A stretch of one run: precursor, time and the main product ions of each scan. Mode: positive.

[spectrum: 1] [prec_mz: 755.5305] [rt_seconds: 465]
mz:755.525 ab:100; mz:747.518 ab:60; mz:747.012 ab:55; mz:697.519 ab:65; mz:682.989 ab:64; mz:599.126 ab:58;
mz:539.188 ab:55; mz:529.826 ab:57; mz:495.878 ab:53; mz:284.258 ab:64; mz:155.102 ab:80; mz:131.067 ab:67;
mz:115.078 ab:56; mz:89.061 ab:54

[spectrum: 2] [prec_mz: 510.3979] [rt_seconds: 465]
mz:506.371 ab:52; mz:505.987 ab:60; mz:493.418 ab:58; mz:439.350 ab:54; mz:311.167 ab:52; mz:309.274 ab:56;
mz:230.017 ab:63; mz:221.139 ab:84; mz:210.107 ab:50; mz:199.132 ab:100; mz:134.090 ab:53; mz:133.082 ab:52;
mz:131.071 ab:57; mz:117.091 ab:52

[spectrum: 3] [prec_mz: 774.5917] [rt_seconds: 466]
mz:774.594 ab:100; mz:772.028 ab:7; mz:758.588 ab:7; mz:757.568 ab:8; mz:211.253 ab:8; mz:184.070 ab:6;
mz:177.112 ab:11; mz:175.098 ab:7; mz:134.086 ab:9; mz:133.085 ab:14; mz:125.132 ab:11; mz:117.093 ab:13;
mz:103.037 ab:6; mz:89.062 ab:7

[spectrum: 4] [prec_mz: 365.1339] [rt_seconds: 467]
mz:365.133 ab:100; mz:349.206 ab:34; mz:348.311 ab:37; mz:347.323 ab:55; mz:347.232 ab:33; mz:326.928 ab:27;
mz:325.093 ab:30; mz:325.004 ab:27; mz:300.109 ab:39; mz:252.160 ab:39; mz:242.847 ab:33; mz:226.951 ab:32;
mz:167.016 ab:42; mz:80.950 ab:34

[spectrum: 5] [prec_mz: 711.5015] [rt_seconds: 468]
mz:711.504 ab:100; mz:703.504 ab:30; mz:703.019 ab:30; mz:702.986 ab:27; mz:546.334 ab:29; mz:347.269 ab:30;
mz:199.127 ab:30; mz:177.110 ab:35; mz:155.104 ab:31; mz:133.087 ab:62; mz:117.097 ab:27; mz:111.120 ab:30;
mz:102.067 ab:34; mz:89.061 ab:36

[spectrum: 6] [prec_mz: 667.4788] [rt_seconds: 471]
mz:667.477 ab:100; mz:658.953 ab:46; mz:547.859 ab:17; mz:370.207 ab:16; mz:363.790 ab:16; mz:289.161 ab:16;
mz:283.263 ab:38; mz:265.160 ab:16; mz:167.110 ab:16; mz:133.085 ab:56; mz:124.079 ab:15; mz:117.088 ab:15;
mz:100.080 ab:16; mz:83.087 ab:18

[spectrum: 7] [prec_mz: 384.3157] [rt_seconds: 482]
mz:384.315 ab:100; mz:382.677 ab:38; mz:368.221 ab:38; mz:353.174 ab:56; mz:338.341 ab:39; mz:327.219 ab:39;
mz:242.129 ab:43; mz:216.185 ab:37; mz:188.010 ab:60; mz:175.135 ab:43; mz:153.123 ab:44; mz:138.137 ab:57;
mz:133.022 ab:54; mz:85.096 ab:47

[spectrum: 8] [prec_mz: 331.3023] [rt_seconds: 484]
mz:329.214 ab:46; mz:320.181 ab:54; mz:319.718 ab:44; mz:308.910 ab:52; mz:229.107 ab:52; mz:194.944 ab:64;
mz:193.081 ab:53; mz:159.114 ab:61; mz:150.064 ab:43; mz:149.062 ab:100; mz:147.096 ab:51; mz:147.082 ab:98;
mz:89.056 ab:53; mz:79.023 ab:61

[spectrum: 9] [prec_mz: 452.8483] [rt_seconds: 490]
mz:418.731 ab:33; mz:413.282 ab:39; mz:395.328 ab:44; mz:291.728 ab:32; mz:232.183 ab:36; mz:205.164 ab:38;
mz:203.164 ab:40; mz:175.135 ab:73; mz:174.152 ab:62; mz:173.153 ab:85; mz:159.137 ab:60; mz:120.098 ab:31;
mz:117.089 ab:100; mz:115.110 ab:68

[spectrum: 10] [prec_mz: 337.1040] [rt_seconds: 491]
mz:337.102 ab:100; mz:319.263 ab:35; mz:269.224 ab:44; mz:252.280 ab:18; mz:243.210 ab:34; mz:159.114 ab:43;
mz:145.936 ab:5; mz:133.061 ab:36; mz:117.957 ab:46

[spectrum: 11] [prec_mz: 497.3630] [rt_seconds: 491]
mz:497.356 ab:77; mz:479.248 ab:32; mz:419.366 ab:48; mz:388.849 ab:34; mz:381.270 ab:100; mz:316.220 ab:52;
mz:264.945 ab:43; mz:254.201 ab:39; mz:234.826 ab:46; mz:226.961 ab:50; mz:217.142 ab:47; mz:177.111 ab:39;
mz:156.147 ab:46; mz:99.108 ab:34

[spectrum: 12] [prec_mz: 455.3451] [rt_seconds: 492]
mz:439.843 ab:93; mz:413.092 ab:100; mz:397.081 ab:88; mz:384.838 ab:84; mz:263.917 ab:76; mz:233.168 ab:94;
mz:231.194 ab:76; mz:228.175 ab:87; mz:214.158 ab:84; mz:212.185 ab:96; mz:207.173 ab:87; mz:183.143 ab:87;
mz:175.130 ab:79; mz:115.114 ab:82

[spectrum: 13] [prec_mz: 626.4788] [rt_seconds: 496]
mz:626.486 ab:100; mz:624.338 ab:33; mz:623.827 ab:30; mz:609.516 ab:34; mz:580.703 ab:41; mz:575.441 ab:31;
mz:315.287 ab:33; mz:285.810 ab:32; mz:272.187 ab:34; mz:235.909 ab:31; mz:177.111 ab:37; mz:173.097 ab:31;
mz:169.194 ab:31; mz:140.067 ab:34

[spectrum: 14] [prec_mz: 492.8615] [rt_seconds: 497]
mz:484.346 ab:36; mz:347.292 ab:20; mz:331.212 ab:25; mz:299.301 ab:21; mz:272.201 ab:21; mz:243.170 ab:32;
mz:233.174 ab:28; mz:215.131 ab:22; mz:214.156 ab:46; mz:185.134 ab:20; mz:173.155 ab:100; mz:116.115 ab:42;
mz:115.110 ab:86; mz:81.031 ab:35

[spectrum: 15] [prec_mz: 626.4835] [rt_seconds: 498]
mz:626.485 ab:100; mz:559.347 ab:34; mz:503.303 ab:39; mz:441.383 ab:35; mz:406.850 ab:38; mz:279.696 ab:42;
mz:243.837 ab:37; mz:243.229 ab:34; mz:233.169 ab:37; mz:203.068 ab:35; mz:133.090 ab:51; mz:117.089 ab:34;
mz:103.076 ab:42; mz:81.069 ab:36

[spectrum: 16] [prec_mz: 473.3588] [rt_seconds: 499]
mz:441.387 ab:28; mz:437.906 ab:28; mz:400.336 ab:28; mz:260.894 ab:32; mz:233.175 ab:65; mz:215.172 ab:26;
mz:209.101 ab:37; mz:205.207 ab:36; mz:174.145 ab:37; mz:173.150 ab:100; mz:170.962 ab:27; mz:141.095 ab:26;
mz:133.973 ab:34; mz:117.092 ab:59

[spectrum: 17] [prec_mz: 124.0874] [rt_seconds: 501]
mz:124.088 ab:100; mz:103.312 ab:3

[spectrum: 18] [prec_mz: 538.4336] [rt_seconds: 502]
mz:526.647 ab:76; mz:473.810 ab:74; mz:373.212 ab:75; mz:368.034 ab:86; mz:283.174 ab:76; mz:232.935 ab:81;
mz:227.239 ab:100; mz:216.120 ab:97; mz:183.208 ab:81; mz:140.065 ab:78; mz:117.087 ab:79; mz:105.067 ab:83;
mz:90.065 ab:83; mz:89.058 ab:88

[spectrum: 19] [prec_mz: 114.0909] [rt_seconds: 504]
mz:114.091 ab:100; mz:81.230 ab:18

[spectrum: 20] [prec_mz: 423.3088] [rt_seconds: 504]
mz:421.334 ab:96; mz:400.766 ab:60; mz:377.327 ab:62; mz:369.248 ab:56; mz:341.254 ab:100; mz:310.827 ab:60;
mz:284.085 ab:62; mz:242.844 ab:60; mz:224.932 ab:74; mz:219.032 ab:85; mz:213.014 ab:53; mz:164.906 ab:60;
mz:163.149 ab:59; mz:151.010 ab:64

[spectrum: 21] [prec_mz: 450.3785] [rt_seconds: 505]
mz:450.383 ab:58; mz:434.357 ab:72; mz:433.344 ab:36; mz:407.327 ab:58; mz:405.355 ab:62; mz:320.899 ab:34;
mz:299.296 ab:39; mz:253.203 ab:38; mz:243.942 ab:38; mz:197.794 ab:65; mz:195.125 ab:100; mz:132.988 ab:46;
mz:124.122 ab:51; mz:80.949 ab:34

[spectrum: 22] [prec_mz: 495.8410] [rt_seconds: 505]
mz:493.348 ab:61; mz:491.801 ab:41; mz:449.382 ab:45; mz:331.266 ab:40; mz:326.242 ab:45; mz:274.191 ab:43;
mz:243.179 ab:43; mz:214.158 ab:45; mz:185.139 ab:48; mz:173.154 ab:100; mz:158.961 ab:40; mz:123.110 ab:39;
mz:117.093 ab:45; mz:115.110 ab:46

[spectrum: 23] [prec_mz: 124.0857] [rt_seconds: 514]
mz:124.086 ab:100; mz:123.088 ab:14

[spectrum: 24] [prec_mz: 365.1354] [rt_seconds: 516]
mz:365.136 ab:100; mz:363.143 ab:26; mz:355.670 ab:5; mz:322.358 ab:9; mz:320.889 ab:21; mz:320.864 ab:31;
mz:302.843 ab:31; mz:252.878 ab:44; mz:227.953 ab:40; mz:226.952 ab:25; mz:158.964 ab:37; mz:80.945 ab:21

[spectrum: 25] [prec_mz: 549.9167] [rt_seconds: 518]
mz:543.393 ab:65; mz:537.491 ab:49; mz:536.994 ab:87; mz:529.031 ab:49; mz:389.293 ab:53; mz:367.261 ab:51;
mz:343.929 ab:48; mz:244.163 ab:56; mz:235.131 ab:61; mz:210.111 ab:55; mz:185.132 ab:50; mz:177.118 ab:74;
mz:163.149 ab:54; mz:115.113 ab:100

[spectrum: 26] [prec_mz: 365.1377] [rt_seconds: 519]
mz:365.134 ab:100; mz:363.310 ab:17; mz:363.215 ab:12; mz:363.177 ab:19; mz:347.285 ab:9; mz:347.144 ab:5;
mz:257.119 ab:25; mz:252.878 ab:18; mz:208.894 ab:18; mz:199.060 ab:27; mz:184.894 ab:15; mz:158.964 ab:24;
mz:90.975 ab:7; mz:80.950 ab:23

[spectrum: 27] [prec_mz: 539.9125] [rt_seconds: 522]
mz:483.382 ab:17; mz:463.364 ab:17; mz:413.264 ab:23; mz:292.292 ab:16; mz:289.234 ab:22; mz:269.720 ab:15;
mz:243.177 ab:15; mz:231.196 ab:36; mz:229.131 ab:16; mz:185.133 ab:26; mz:175.132 ab:34; mz:173.154 ab:100;
mz:117.091 ab:47; mz:115.112 ab:90

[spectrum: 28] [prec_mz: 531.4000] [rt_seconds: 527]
mz:485.369 ab:36; mz:325.030 ab:42; mz:262.206 ab:36; mz:221.194 ab:36; mz:175.130 ab:59; mz:174.143 ab:73;
mz:173.151 ab:100; mz:157.122 ab:45; mz:137.114 ab:45; mz:117.115 ab:41; mz:117.089 ab:98; mz:115.131 ab:40;
mz:115.111 ab:93; mz:93.072 ab:41

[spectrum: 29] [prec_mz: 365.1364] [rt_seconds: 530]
mz:365.140 ab:100; mz:363.132 ab:16; mz:347.318 ab:19; mz:320.889 ab:15; mz:319.282 ab:19; mz:309.228 ab:30;
mz:233.227 ab:20; mz:202.892 ab:19; mz:184.892 ab:32; mz:156.117 ab:30; mz:151.101 ab:19; mz:145.104 ab:27;
mz:125.034 ab:24; mz:99.045 ab:23

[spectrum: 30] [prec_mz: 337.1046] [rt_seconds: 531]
mz:337.104 ab:100; mz:335.109 ab:23; mz:333.840 ab:11; mz:321.309 ab:20; mz:316.871 ab:21; mz:300.812 ab:16;
mz:293.211 ab:19; mz:196.864 ab:13; mz:191.898 ab:17; mz:184.883 ab:17; mz:163.904 ab:15; mz:141.170 ab:14;
mz:89.055 ab:29; mz:83.022 ab:25

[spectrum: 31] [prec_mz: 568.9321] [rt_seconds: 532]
mz:539.494 ab:69; mz:523.441 ab:55; mz:449.375 ab:55; mz:327.759 ab:61; mz:290.727 ab:59; mz:272.696 ab:76;
mz:244.172 ab:61; mz:231.188 ab:78; mz:174.160 ab:58; mz:173.152 ab:97; mz:117.095 ab:55; mz:116.114 ab:55;
mz:115.110 ab:100; mz:101.097 ab:88

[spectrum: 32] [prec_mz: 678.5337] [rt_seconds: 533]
mz:678.534 ab:100; mz:675.561 ab:32; mz:666.339 ab:20; mz:369.373 ab:65; mz:361.198 ab:20; mz:328.090 ab:20;
mz:312.761 ab:21; mz:311.330 ab:37; mz:226.901 ab:23; mz:203.167 ab:22; mz:175.136 ab:27; mz:155.189 ab:32;
mz:127.150 ab:22; mz:85.098 ab:20

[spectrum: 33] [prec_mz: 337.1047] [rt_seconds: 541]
mz:337.105 ab:100; mz:335.178 ab:24; mz:332.719 ab:10; mz:326.177 ab:15; mz:319.285 ab:16; mz:312.860 ab:22;
mz:253.716 ab:2; mz:226.955 ab:24; mz:208.911 ab:16; mz:180.039 ab:27; mz:90.975 ab:19; mz:82.944 ab:22

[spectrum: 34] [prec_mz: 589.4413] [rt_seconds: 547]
mz:525.677 ab:46; mz:425.734 ab:39; mz:393.012 ab:38; mz:349.253 ab:40; mz:293.177 ab:44; mz:233.174 ab:66;
mz:200.958 ab:44; mz:184.897 ab:36; mz:176.139 ab:47; mz:175.135 ab:84; mz:173.154 ab:100; mz:117.092 ab:44;
mz:115.111 ab:58; mz:115.074 ab:72

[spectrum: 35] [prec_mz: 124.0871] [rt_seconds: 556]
mz:124.087 ab:100; mz:85.918 ab:4

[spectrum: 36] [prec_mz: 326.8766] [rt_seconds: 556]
mz:313.194 ab:22; mz:301.092 ab:22; mz:286.907 ab:26; mz:281.901 ab:25; mz:280.182 ab:32; mz:262.895 ab:22;
mz:261.117 ab:32; mz:212.878 ab:25; mz:162.911 ab:27; mz:160.910 ab:22; mz:159.966 ab:25; mz:158.987 ab:37;
mz:158.963 ab:49; mz:90.977 ab:100

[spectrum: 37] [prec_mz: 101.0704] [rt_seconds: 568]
mz:101.070 ab:100; mz:93.670 ab:10

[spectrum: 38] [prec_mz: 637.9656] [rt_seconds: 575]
mz:637.971 ab:74; mz:627.982 ab:39; mz:626.964 ab:58; mz:301.215 ab:41; mz:298.736 ab:42; mz:272.195 ab:36;
mz:243.175 ab:52; mz:231.196 ab:64; mz:214.156 ab:39; mz:173.153 ab:62; mz:160.142 ab:40; mz:117.090 ab:49;
mz:115.111 ab:100; mz:101.096 ab:35

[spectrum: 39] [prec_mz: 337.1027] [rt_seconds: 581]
mz:337.104 ab:100; mz:335.255 ab:21; mz:291.851 ab:24; mz:281.158 ab:21; mz:200.957 ab:24; mz:152.100 ab:33

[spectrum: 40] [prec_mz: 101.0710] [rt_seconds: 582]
mz:101.071 ab:100

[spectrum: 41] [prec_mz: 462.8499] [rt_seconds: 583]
mz:447.422 ab:25; mz:443.193 ab:25; mz:387.107 ab:23; mz:347.796 ab:24; mz:310.887 ab:26; mz:309.120 ab:26;
mz:226.951 ab:100; mz:193.106 ab:36; mz:185.887 ab:26; mz:181.075 ab:34; mz:158.967 ab:61; mz:127.151 ab:32;
mz:98.986 ab:26; mz:90.977 ab:34

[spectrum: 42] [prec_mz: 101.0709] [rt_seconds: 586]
mz:101.071 ab:100

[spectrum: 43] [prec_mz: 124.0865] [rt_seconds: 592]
mz:124.086 ab:100; mz:119.965 ab:9

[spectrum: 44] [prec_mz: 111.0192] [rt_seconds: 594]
mz:111.020 ab:79; mz:109.016 ab:97; mz:108.972 ab:100; mz:108.933 ab:35; mz:108.898 ab:24; mz:107.010 ab:80;
mz:100.021 ab:77; mz:97.007 ab:91; mz:91.028 ab:70; mz:89.002 ab:92; mz:88.002 ab:97; mz:75.996 ab:9

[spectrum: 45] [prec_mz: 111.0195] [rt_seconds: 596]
mz:82.924 ab:100

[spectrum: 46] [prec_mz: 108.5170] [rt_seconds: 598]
mz:100.128 ab:8; mz:98.013 ab:100; mz:97.010 ab:59; mz:90.948 ab:20; mz:89.963 ab:17; mz:87.005 ab:37

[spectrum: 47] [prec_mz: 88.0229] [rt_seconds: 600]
mz:88.023 ab:100; mz:79.016 ab:29; mz:77.996 ab:23; mz:74.937 ab:32

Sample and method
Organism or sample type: Homo sapiens
Mass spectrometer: maXis
Clinical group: healthy
Material: skin swab, Armpit
Time: week 8
Method: C18 positive ESI, maXis Q-TOF
Treatment: personal products resumed
Dataset: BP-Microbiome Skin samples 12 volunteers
